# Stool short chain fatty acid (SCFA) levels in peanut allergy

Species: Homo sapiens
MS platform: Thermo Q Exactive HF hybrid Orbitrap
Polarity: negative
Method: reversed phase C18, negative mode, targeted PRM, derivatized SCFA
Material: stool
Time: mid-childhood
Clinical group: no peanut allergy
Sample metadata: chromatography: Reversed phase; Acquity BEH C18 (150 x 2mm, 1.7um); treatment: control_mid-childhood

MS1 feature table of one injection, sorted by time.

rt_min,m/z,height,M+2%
10.17,173.0462,2.2e5,-
10.17,160.0620,2.1e5,-
10.17,201.0777,2.1e5,-
10.17,228.0889,1.9e5,-
10.17,188.0572,1.8e5,-
10.17,204.0886,1.7e5,-
10.17,210.0782,1.6e5,-
10.17,158.0464,1.6e5,-
10.17,174.0666,1.5e5,-
10.17,174.0778,1.5e5,-
10.17,154.0613,1.5e5,-
10.17,232.0838,1.5e5,-
10.17,200.0937,1.4e5,-
10.17,225.0892,1.4e5,-
10.17,151.0616,1.4e5,-
10.17,217.0728,1.4e5,-
10.17,229.0841,1.4e5,-
10.17,255.1000,1.4e5,-
10.17,241.0842,1.3e5,-
10.17,220.0837,1.3e5,-
10.17,200.0573,1.3e5,-
10.17,203.0934,1.3e5,-
10.17,243.0999,1.3e5,-
10.17,194.0566,1.3e5,-
10.17,207.0883,1.3e5,-
10.17,219.0885,1.2e5,-
10.17,203.0570,1.2e5,-
10.17,199.0621,1.2e5,-
10.17,176.0571,1.2e5,-
10.17,169.0512,1.2e5,-
10.17,230.1045,1.2e5,-
10.17,218.0680,1.2e5,-
10.17,244.0839,1.1e5,-
10.17,176.0458,1.1e5,-
10.17,183.0670,1.1e5,-
10.17,246.0996,1.1e5,-
10.17,167.0566,1.1e5,-
10.17,155.0355,1.0e5,-
10.17,211.0734,1.0e5,-
10.17,162.0777,1.0e5,-
